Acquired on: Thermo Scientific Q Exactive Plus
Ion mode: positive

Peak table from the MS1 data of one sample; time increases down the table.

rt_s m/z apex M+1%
740 244.2634 1.6e6 -
740 671.0162 1.5e6 91
740 541.3937 1.2e6 31
740 656.3406 1.1e6 104
740 304.2843 7.6e5 -
740 572.3998 7.4e5 30
740 415.3203 6.7e5 -
740 734.7118 5.5e5 -
740 953.9836 5.4e5 -
740 749.3866 5.0e5 -
740 705.0267 4.8e5 117
740 720.0364 4.7e5 -
740 558.4205 4.1e6 27
740 470.3318 4.0e6 26
740 617.3304 2.9e6 42
740 887.4419 1.1e6 90
740 909.4546 1.1e6 95
740 453.3054 8.7e5 23
740 626.9902 8.6e5 108
740 641.6655 8.5e5 123
740 675.6761 7.4e5 88
740 931.4682 6.4e5 124
740 530.3705 5.7e5 -
740 508.3576 5.6e5 43
740 486.3446 5.4e5 51
740 442.3187 5.3e5 56
740 551.1174 5.2e5 -
740 464.3318 5.1e5 -
740 661.0010 4.8e5 89
740 690.3519 4.7e5 -
741 843.4157 1.4e6 99
741 865.4285 1.1e6 90
741 534.3450 7.9e5 -
741 193.0494 4.4e5 -
741 481.2979 4.4e5 -
742 777.3767 2.2e6 86
742 799.3901 2.0e6 74
742 298.1784 1.8e6 41
742 821.4024 1.4e6 97
742 214.2527 7.9e5 -
742 850.4054 6.7e5 110
742 872.4187 6.3e5 -
742 583.2986 5.1e5 -
742 649.2680 5.0e5 -
742 470.2638 4.9e5 -
743 598.3677 3.8e6 22
743 733.3506 3.2e6 72
743 711.3376 2.8e6 88
743 298.2739 2.8e6 -
743 755.3634 2.5e6 75
743 784.3666 8.2e5 85
743 828.3935 7.4e5 88
743 806.3790 7.1e5 -
743 716.3242 5.4e5 -
743 694.3120 4.7e5 -
744 689.3245 2.9e6 67
744 612.1705 2.8e6 -
744 667.3115 2.6e6 89
744 180.1017 2.1e6 16
744 645.2987 1.9e6 101
744 762.3534 9.9e5 99
744 382.2432 9.7e5 -
744 740.3401 7.8e5 69
744 702.8245 7.4e5 50
744 149.0232 7.2e5 -
744 636.7845 7.1e5 -
744 658.7985 5.7e5 89
744 672.2974 5.2e5 -
744 177.0546 4.8e5 -
744 591.3172 3.8e6 43
744 291.1701 1.9e6 14
744 468.2475 1.7e6 35
744 623.2853 1.7e6 75
744 470.3837 1.3e6 -
744 718.3276 8.4e5 92
744 1140.4836 6.6e5 -
744 614.7737 5.6e5 -
744 324.1297 5.4e5 -
745 615.3146 4.1e6 30
745 1008.4062 1.3e6 62
745 1052.4321 1.2e6 -
745 601.2723 1.1e6 55
745 621.1599 1.0e6 -
745 674.3010 9.7e5 74
745 696.3137 9.5e5 68
745 647.2511 8.1e5 36
745 652.2883 7.8e5 -
745 1096.4583 7.7e5 -
745 744.2500 7.4e5 -
745 498.3265 5.4e5 -
745 700.2230 5.3e5 -
745 344.6430 4.7e5 -
745 630.7763 4.6e5 -
746 639.1701 1.8e6 -
746 656.1965 1.7e6 -
746 920.3532 1.6e6 -
746 876.3275 1.4e6 42
746 832.3006 1.4e6 50
746 788.2752 1.3e6 -
746 964.3800 1.3e6 47
